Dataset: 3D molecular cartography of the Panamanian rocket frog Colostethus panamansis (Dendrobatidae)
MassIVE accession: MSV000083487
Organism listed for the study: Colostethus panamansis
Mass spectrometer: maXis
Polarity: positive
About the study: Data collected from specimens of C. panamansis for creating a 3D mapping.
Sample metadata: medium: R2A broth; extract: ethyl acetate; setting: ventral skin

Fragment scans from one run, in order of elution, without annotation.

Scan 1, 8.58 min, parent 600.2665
main peaks: 469.1302 338.1716 335.0891 317.0801 264.1445 263.1388 209.1299 181.1329 153.1397 | other peaks: 310.1825

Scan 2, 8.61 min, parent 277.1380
main peaks: 204.1397 171.1123 137.0806 136.0762 119.0498 107.0505 | other peaks: 249.1599 205.1436 121.0649 114.0899

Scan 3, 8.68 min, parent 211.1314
main peaks: 183.1476 166.1184 155.0797 154.0751 153.0667 138.1259 114.0890 | other peaks: 139.1313 132.9412 113.0707

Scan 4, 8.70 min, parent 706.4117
main peaks: 623.0298 622.0477 603.0540 488.0771 417.2106 326.1968 324.1338 227.0893 141.9588 136.0737

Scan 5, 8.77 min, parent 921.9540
main peaks: 789.9716 729.9515 700.3835 677.9658 644.0217 610.0607 558.7891 539.2058 347.1058 299.1464

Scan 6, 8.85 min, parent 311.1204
main peaks: 283.1414 238.1228 205.0981 146.0590 137.0781 136.0763 130.0655 120.0822 114.0430 107.0506

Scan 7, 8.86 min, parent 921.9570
main peaks: 797.8880 523.2467 518.1950 516.2202 515.2057 333.1256 331.1205 267.1147 233.1279 211.1527

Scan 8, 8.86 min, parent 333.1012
main peaks: 331.1182 313.1064 303.1230 285.1094 | other peaks: 321.1355 314.1049 304.1235 295.0934 249.0913 102.9692

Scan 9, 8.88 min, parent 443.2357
main peaks: 251.1348 233.1257 211.1477 | other peaks: 317.1394 289.0914 257.1320 252.1438 234.1359 204.0830 165.9631

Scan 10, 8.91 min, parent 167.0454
main peaks: 152.0241 151.0244 133.0126 130.0633 | other peaks: 152.9996 151.0776 135.0121 134.0054 123.0929 115.0059

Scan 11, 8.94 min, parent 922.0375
main peaks: 576.0380 518.9190 472.9958 452.9895 423.0808 321.1291 302.0772 301.0716 267.1093 245.1350

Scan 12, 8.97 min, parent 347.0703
main peaks: 320.0941 319.0945 317.0591 301.0858 283.0726 | other peaks: 259.0186 188.0770 169.0583 140.0677 106.0273

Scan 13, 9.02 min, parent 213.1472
main peaks: 168.1394 141.1467 140.1444 114.0904 113.0348 100.0758 | other peaks: 167.1056 130.0621 127.0942 114.0455

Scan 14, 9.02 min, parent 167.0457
main peaks: 153.0348 153.0027 152.0292 151.0237 149.0459 147.0694 134.0170 133.0136 130.0629 | other peaks: 131.9866

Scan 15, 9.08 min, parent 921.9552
main peaks: 747.9995 622.0131 587.1094 512.6262 390.2102 303.0613 287.0536 265.0663 165.0582 132.9855

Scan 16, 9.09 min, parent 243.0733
main peaks: 217.0799 216.0770 200.0815 199.0690 198.0667 172.0874 170.0715 145.0774 | other peaks: 173.0922 130.0668

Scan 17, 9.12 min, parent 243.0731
main peaks: 217.0833 216.0750 198.0654 190.0957 172.0869 145.0763 | other peaks: 226.0607 173.0831 120.0795 113.1100

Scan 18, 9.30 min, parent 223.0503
main peaks: 220.9853 209.0116 205.1388 203.1729 191.0005 189.0974 187.9622 147.0463 133.9756 101.0722

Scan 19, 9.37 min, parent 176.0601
main peaks: 142.0681 131.0695 130.0650 103.0570 | other peaks: 169.0130 145.0620 129.0581 118.9804 118.0640 104.0504

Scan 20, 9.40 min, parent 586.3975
main peaks: 571.4210 569.4024 558.0148 236.1264 235.1192 110.0737 | other peaks: 568.9865 521.7827 461.3917 237.1322

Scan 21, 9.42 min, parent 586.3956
main peaks: 558.0065 475.9867 237.1378 235.1189 | other peaks: 571.4180 569.4073 295.3228 207.1222 151.0747 110.0693

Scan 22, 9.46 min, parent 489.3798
main peaks: 445.3535 444.3551 426.3443 | other peaks: 427.3563 383.9607 350.9417 315.0630 308.1317 263.1254 238.0599

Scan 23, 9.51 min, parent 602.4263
main peaks: 586.4410 585.4351 251.1504 223.1558 | other peaks: 473.3886 461.3762 444.3556 359.0248 166.0637 163.1307

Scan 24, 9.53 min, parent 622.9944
main peaks: 558.0163 541.0095 540.0059 477.9893 475.9941 455.9878 415.9739 413.9758 393.9690 331.9527

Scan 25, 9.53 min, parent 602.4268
main peaks: 585.4388 461.3822 252.1522 251.1497 223.1527 | other peaks: 587.4359 586.4291 234.1250 193.1621 166.0629

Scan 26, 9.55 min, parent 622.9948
main peaks: 558.0163 541.0082 540.0051 477.9888 475.9929 455.9869 415.9723 413.9746 393.9710 331.9539

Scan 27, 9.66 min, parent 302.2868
main peaks: 285.2977 284.2958 269.9824 258.2788 240.2655 225.0313 164.0788 161.0709 106.0877 98.9211

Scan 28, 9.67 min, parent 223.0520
main peaks: 209.0112 208.0862 204.0727 198.1007 191.0073 189.0180 181.0749 169.0378 156.0859 143.0623

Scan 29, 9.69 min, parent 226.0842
main peaks: 208.0880 198.1090 182.0785 181.0761 157.0719 156.0653 155.0631 154.0645 143.0592 130.0636

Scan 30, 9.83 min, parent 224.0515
main peaks: 209.0131 207.0336 190.9999 190.0205 181.1204 159.0964 135.0815 107.0878 103.1204 103.0532

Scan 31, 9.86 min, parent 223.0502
main peaks: 209.0179 207.0383 197.9499 195.1232 181.1077 178.1213 166.9476 165.1442 165.0235 145.0150

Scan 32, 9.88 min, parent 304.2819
main peaks: 213.2429 212.2357 | other peaks: 285.8622 284.3036 260.2115 221.0830 183.0958 148.0730 137.0506 127.1087

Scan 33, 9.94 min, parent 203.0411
main peaks: 187.0478 186.0486 185.0421 153.0710 125.0052 | other peaks: 184.0376 97.0160

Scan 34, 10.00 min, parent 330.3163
main peaks: 313.3206 312.3232 279.2137 277.2119 225.0419 224.0641 219.8594 152.0832 136.0816 111.0471

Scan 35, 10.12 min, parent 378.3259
main peaks: 283.2831 282.2791 97.0763 | other peaks: 376.1753 337.2255 335.1492 275.1223 244.0187 155.0200 97.0958

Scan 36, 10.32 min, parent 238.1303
main peaks: 179.1284 178.1239 148.0757 136.1125 | other peaks: 139.1163 137.0982 135.1080 134.1074 123.0832 119.0891

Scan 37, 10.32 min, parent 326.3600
main peaks: 311.3230 310.3128 259.1271 235.1972 225.0831 186.2234 159.0054 156.0694 145.1016 139.0738

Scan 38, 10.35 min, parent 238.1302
main peaks: 185.0427 179.1272 178.1240 148.0744 136.1142 | other peaks: 219.0049 165.0191 121.0936 110.0688 106.0672

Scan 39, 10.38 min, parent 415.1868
main peaks: 135.0808 119.0859 107.0859 | other peaks: 381.2836 281.1780 278.9597 265.1878 227.0181 129.0552 120.0873

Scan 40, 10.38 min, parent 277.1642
main peaks: 235.1691 217.1519 179.1081 | other peaks: 236.1712 208.1682 201.0839 196.0390 170.0480 151.1094 137.0705

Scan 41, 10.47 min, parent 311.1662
main peaks: 309.3275 237.1109 210.1165 209.1197 209.0905 193.1202 121.1038 | other peaks: 153.0534 145.1096 98.0597

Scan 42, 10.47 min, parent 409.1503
main peaks: 407.3849 364.1612 311.3174 310.3101 172.0139 171.0139 167.0914 158.9756 157.0173 153.0010

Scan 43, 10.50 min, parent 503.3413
main peaks: 487.3432 486.3448 153.0585 152.0573 | other peaks: 437.1837 307.0357 265.2141 231.0484 198.0268 101.0575

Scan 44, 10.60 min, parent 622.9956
main peaks: 558.0165 541.0077 540.0070 477.9902 475.9958 455.9870 415.9746 413.9752 393.9701 331.9545

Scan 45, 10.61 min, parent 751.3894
main peaks: 749.2573 438.1964 437.1948 | other peaks: 439.1979 259.1328

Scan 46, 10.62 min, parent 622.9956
main peaks: 558.0184 540.0071 477.9892 475.9963 455.9865 415.9724 413.9772 393.9725 331.9548 289.9450

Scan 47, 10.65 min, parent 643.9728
main peaks: 439.2054 438.1985 437.1931 | other peaks: 472.2972 371.1550 313.2676 230.1334 195.0950 179.0701 139.0726

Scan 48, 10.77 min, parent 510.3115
main peaks: 508.4496 302.1745 279.1593 225.0984 217.0845 196.1263 159.0309 125.0749 123.0770 101.0731

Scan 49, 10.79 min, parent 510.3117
main peaks: 507.2781 341.7454 307.1718 286.8008 264.1317 253.0808 204.9707 159.0276 141.0401 107.0472

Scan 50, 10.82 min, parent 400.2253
main peaks: 383.2365 382.2409 365.2175 364.2253 205.1336 150.0553 | other peaks: 226.1728 202.1174 121.1092 95.0832

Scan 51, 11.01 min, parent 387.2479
main peaks: 365.1955 333.2776 299.0638 255.1205 225.0448 223.1685 153.1295 127.1154 107.0962 95.0884

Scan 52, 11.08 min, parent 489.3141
main peaks: 472.3320 471.3327 446.3463 444.3505 137.0460 | other peaks: 295.7136 232.9973 212.9667 138.0501 109.1048

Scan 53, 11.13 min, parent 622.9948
main peaks: 558.0181 541.0110 540.0054 477.9879 475.9944 455.9869 415.9752 413.9767 393.9713 331.9517

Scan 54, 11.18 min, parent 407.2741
main peaks: 407.2740 405.3365 223.0629 172.0152 171.0152 155.0188 137.1325 137.0098 121.1058 109.1038

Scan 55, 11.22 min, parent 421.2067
main peaks: 419.2721 322.1488 321.1432 239.0616 221.0543 171.0139 169.1311 149.0224 146.9817 112.0769

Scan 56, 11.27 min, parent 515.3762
main peaks: 165.0967 164.0933 | other peaks: 283.2660 256.2685

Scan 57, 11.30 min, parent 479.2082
main peaks: 477.2576 434.2018 385.2331 310.1281 265.1045 264.1302 263.1259 225.0429 223.0613 141.0171

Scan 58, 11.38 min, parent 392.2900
main peaks: 390.3026 375.2965 309.2032 291.2062 267.9945 264.1957 251.1715 250.1786 236.1634 96.0867

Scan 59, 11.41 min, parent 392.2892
main peaks: 390.2955 332.2609 292.2325 264.1926 250.1828 236.1594 225.0428 153.0435 149.0184 120.0843

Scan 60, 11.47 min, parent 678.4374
main peaks: 661.4550 392.3145 335.2613 292.2337 291.2280 247.2041 209.1155 177.1115 133.0855 121.0632

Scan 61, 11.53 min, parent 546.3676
main peaks: 403.2364 292.2335 291.2327 248.2146 247.2059 221.1522 209.1156 133.0847 121.1095 121.0653

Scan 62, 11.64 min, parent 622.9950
main peaks: 558.0173 541.0088 540.0075 477.9860 475.9912 455.9842 415.9731 413.9790 393.9704 | other peaks: 373.9631

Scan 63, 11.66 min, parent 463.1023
main peaks: 300.0627 299.0601 283.0343 281.0479 227.0391 227.0165 226.0471 225.0436 223.0614 | other peaks: 356.0675

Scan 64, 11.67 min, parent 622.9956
main peaks: 558.0201 541.0068 540.0054 477.9855 475.9962 455.9858 413.9811 393.9708 331.9539 | other peaks: 415.9709

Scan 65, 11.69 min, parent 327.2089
main peaks: 325.2117 297.1834 284.1620 282.3151 121.0683 115.9685 | other peaks: 265.2407 249.1570 148.1198 134.1019

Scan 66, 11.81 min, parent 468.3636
main peaks: 466.5338 | other peaks: 466.3785 405.2855 253.1286 235.0401 230.2260 201.0283 195.1137 133.0913 130.9983

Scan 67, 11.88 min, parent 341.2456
main peaks: 339.2336 323.2054 283.1820 280.2685 221.1363 206.1559 199.1020 183.0624 175.1311 95.0899

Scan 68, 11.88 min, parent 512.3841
main peaks: 509.5075 299.3037 283.2807 282.2778 281.2912 255.2520 254.2489 209.0792 133.0888 123.0417

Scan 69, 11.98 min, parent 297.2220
main peaks: 295.2122 282.2775 282.0613 255.3017 237.1572 237.1032 221.0032 208.1317 195.0665 180.1057

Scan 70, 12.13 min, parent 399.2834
main peaks: 397.2301 263.1810 196.0958 180.1020 178.1189 123.1169 123.0836 123.0425 121.0986 111.0820

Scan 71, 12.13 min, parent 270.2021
main peaks: 226.1657 226.1460 225.1613 207.1500 169.0877 168.1026 | other peaks: 208.1530 181.0858 167.1137 140.1077

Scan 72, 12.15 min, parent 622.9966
main peaks: 558.0190 540.0062 477.9860 475.9962 455.9855 415.9705 393.9691 331.9579 | other peaks: 540.9989 413.9742

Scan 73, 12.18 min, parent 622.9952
main peaks: 558.0218 540.0056 477.9928 475.9954 455.9872 415.9753 413.9768 393.9716 351.9578 289.9435

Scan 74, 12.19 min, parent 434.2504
main peaks: 432.2514 416.3520 393.3447 389.1853 387.1966 377.3169 377.2296 376.3199 374.2992 345.2754

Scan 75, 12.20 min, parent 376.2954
main peaks: 374.3037

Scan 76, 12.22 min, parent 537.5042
main peaks: 299.3055 283.2808 282.2794 281.2931 | other peaks: 374.3079 300.3110

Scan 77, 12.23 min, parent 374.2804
main peaks: 372.3376 191.1792 181.0827 151.1224 135.1201 133.0983 125.0940 121.0991 119.0891 109.1058

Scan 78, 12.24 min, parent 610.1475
main peaks: 418.9940 357.0707 356.0680 355.0698 299.0596 285.0096 266.9966 239.0955 225.0437 167.0541

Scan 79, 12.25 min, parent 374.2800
main peaks: 359.2646 316.1975 271.1960 266.1802 251.2341 234.1472 151.1459 123.1139 123.0997 119.0873

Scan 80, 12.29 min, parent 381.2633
main peaks: 364.3156 337.2294 336.3227 336.2270 291.1679 279.1731 234.1140 225.1639 180.1001 112.0772

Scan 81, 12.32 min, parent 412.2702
main peaks: 377.3206 376.3178

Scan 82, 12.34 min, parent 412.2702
main peaks: 377.3205 376.3184

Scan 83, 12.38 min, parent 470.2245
main peaks: 377.3172 376.3183 | other peaks: 468.4568 415.0841 310.2423 237.1391 213.1402 191.1546 165.0611 123.0802

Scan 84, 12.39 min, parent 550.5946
main peaks: 412.2897 376.3175 351.1766 306.2295 299.3501 298.3412 251.1252 229.0533 123.0452 95.0890

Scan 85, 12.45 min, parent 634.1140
main peaks: 358.0693 357.0670 356.0706 355.0701 301.0595 300.0584 299.0620 287.0062 225.0599 223.0644

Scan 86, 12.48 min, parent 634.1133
main peaks: 376.3114 361.0256 359.0660 358.0674 357.0652 356.0760 301.0642 300.0650 223.0646 167.0568

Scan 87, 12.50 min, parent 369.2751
main peaks: 309.1776 281.1050 279.1162 278.1484 209.0089 193.0825 149.0773 124.0499 111.0846 108.0920

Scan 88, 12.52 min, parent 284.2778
main peaks: 282.2199 228.2325 225.1608 222.1171 207.1511 181.1014 145.1420 145.0984 105.0751 98.0614

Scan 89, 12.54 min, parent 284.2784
main peaks: 267.1444 238.1535 228.2333 225.1578 223.1004 210.1182 207.1536 171.0815 168.1044 157.1011

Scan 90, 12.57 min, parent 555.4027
main peaks: 489.3647 488.3605 487.3737 299.0592 204.1261 136.0621 | other peaks: 355.0661 335.2957 225.0437 137.0637

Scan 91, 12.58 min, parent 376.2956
main peaks: 374.3018 358.2336 346.1424 341.2548 321.1612 309.1016 191.1588 151.0640 137.1343 125.0574

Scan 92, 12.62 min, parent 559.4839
main peaks: 556.4368 489.3684 488.3835 488.3576 336.2973 251.1254 209.0786 139.1169 137.0606 136.0621

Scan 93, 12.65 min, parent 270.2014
main peaks: 226.1473 225.1590 207.1491 169.1053 168.1047 167.1189 140.1068 | other peaks: 169.0858 126.0916 122.0991

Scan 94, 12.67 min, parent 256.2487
main peaks: 215.1583 213.1273 212.1311 210.1133 182.1153 155.0863 155.0688 130.1229 116.1087 102.0917

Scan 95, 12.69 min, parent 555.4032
main peaks: 488.3777 487.3748 335.2961 204.1241 136.0625 | other peaks: 470.3487 355.0634 352.3203 137.0665

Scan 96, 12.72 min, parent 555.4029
main peaks: 487.3757 335.2955 204.1240 136.0624 | other peaks: 488.3775 355.0671 148.0641 137.0652

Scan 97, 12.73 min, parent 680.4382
main peaks: 664.4532 663.4484 608.3920 607.3895 552.3333 551.3269 496.2695 495.2677 439.2042 | other peaks: 609.4007

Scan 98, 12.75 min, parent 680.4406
main peaks: 664.4608 663.4484 608.3980 607.3913 552.3331 551.3264 496.2695 495.2639 440.2063 439.2044

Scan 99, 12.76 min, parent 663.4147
main peaks: 608.3965 607.3979 552.3286 551.3341 496.2697 495.2664 439.2022 | other peaks: 264.1903 223.0997 197.0789

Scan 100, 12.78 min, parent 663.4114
main peaks: 607.4044 552.3246 551.3304 496.2823 495.2639 493.2833 441.2006 440.2116 439.2079 | other peaks: 601.4778
